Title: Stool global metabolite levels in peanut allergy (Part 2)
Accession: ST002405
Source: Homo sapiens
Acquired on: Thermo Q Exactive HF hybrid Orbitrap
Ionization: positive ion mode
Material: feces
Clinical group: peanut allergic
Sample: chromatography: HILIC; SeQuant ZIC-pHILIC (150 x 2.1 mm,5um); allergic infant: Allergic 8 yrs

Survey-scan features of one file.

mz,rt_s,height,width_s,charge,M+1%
224.1862,9,2.6e5,4,1,10
235.1149,11,1.9e5,6,1,15
168.1235,11,1.8e5,8,-,-
207.1594,11,1.6e5,6,-,-
86.0608,11,1.6e5,29,-,-
151.0969,11,1.5e5,9,-,-
123.0558,16,2.2e5,10,-,-
338.3427,30,1.2e5,20,-,-
72.0816,31,3.6e5,150,-,-
128.0711,31,2.3e5,32,-,-
234.0778,32,1.5e5,24,-,-
112.0874,32,1.2e5,143,-,-
234.0778,49,1.3e5,9,-,-
139.0183,61,1.3e5,25,-,-
234.0777,88,1.8e5,43,1,6
139.0182,119,1.8e5,63,-,-
89.1080,130,7.0e5,150,-,-
180.1598,130,1.2e5,121,1,8
171.1130,131,6.2e5,149,-,-
152.1284,131,4.3e5,107,1,3
163.1331,131,3.7e5,149,-,-
81.0535,134,2.4e5,125,-,-
338.3407,138,1.7e5,145,-,-
213.0987,144,1.4e5,91,-,-
168.9462,146,6.9e5,134,-,-
146.9805,146,6.4e5,138,-,-
139.0182,146,1.7e5,25,-,-
338.3425,146,1.6e5,34,-,-
74.0608,150,1.7e5,20,-,-
139.0183,152,1.5e5,12,-,-
234.0776,156,4.3e5,19,1,3
372.3174,168,1.2e5,12,-,-
321.2410,170,1.7e5,12,1,19
389.3437,170,1.2e5,14,-,-
253.2528,171,1.2e5,11,-,-
295.2273,173,5.3e5,16,1,13
174.1282,173,3.6e5,15,1,9
314.2698,173,3.6e5,12,1,11
367.2830,173,1.5e5,19,1,28
283.2635,174,7.4e5,13,1,12
279.2321,174,3.6e5,21,1,14
393.2846,174,3.5e5,18,1,24
281.2481,174,1.9e5,17,1,17
367.2859,174,1.9e5,16,1,23
319.3026,174,1.5e5,12,-,-
305.2114,174,1.3e5,12,-,-
330.2641,176,4.5e5,13,1,12
276.2180,176,1.4e5,10,-,-
393.2874,179,3.6e5,18,-,-
173.0813,179,2.4e5,66,-,-
251.2009,179,1.8e5,35,-,-
276.2165,179,1.8e5,14,-,-
498.3794,179,1.6e5,29,-,-
551.3623,179,1.4e5,16,-,-
105.0705,179,1.4e5,23,-,-
572.4019,179,1.4e5,21,-,-
327.2180,179,1.4e5,12,-,-
277.1797,179,1.3e5,17,-,-
267.1236,179,1.3e5,16,-,-
281.2489,179,1.2e5,9,-,-
272.2023,179,1.2e5,13,-,-
141.0550,180,3.0e5,37,-,-
295.1912,180,2.6e5,14,-,-
288.1064,180,2.0e5,20,-,-
313.2386,180,2.0e5,25,-,-
243.1833,180,1.5e5,13,-,-
463.3445,180,1.4e5,30,-,-
332.2785,180,1.4e5,15,-,-
332.2807,180,1.4e5,14,-,-
149.0966,180,1.3e5,27,-,-
315.2545,180,1.2e5,16,-,-
328.2492,180,1.2e5,13,-,-
602.1774,180,1.2e5,16,-,-
316.2125,181,2.3e5,22,-,-
293.2114,181,2.3e5,37,-,-
514.3576,181,1.9e5,9,1,29
223.0970,181,1.8e5,13,-,-
514.3603,181,1.8e5,12,1,31
232.1701,183,4.3e5,12,1,15
277.2157,183,1.6e5,21,-,-
313.2366,183,1.5e5,18,-,-
288.1045,183,1.4e5,20,-,-
406.2971,184,3.2e5,16,1,30
135.0809,184,2.5e5,19,-,-
116.0534,184,2.3e5,12,-,-
316.1910,184,1.9e5,19,-,-
456.3159,184,1.9e5,15,-,-
388.1822,184,1.7e5,14,-,-
269.2114,184,1.3e5,28,-,-
223.1696,186,6.6e5,41,1,8
135.0808,186,3.9e5,17,-,-
121.1017,186,3.7e5,17,-,-
406.2937,186,3.4e5,17,1,28
782.4739,186,3.2e5,22,2,81
206.0671,186,2.8e5,13,-,-
230.1755,186,2.7e5,11,-,-
316.2129,186,2.6e5,12,-,-
456.3195,186,2.4e5,8,-,-
316.1921,186,2.2e5,11,-,-
205.1591,186,1.5e5,23,-,-
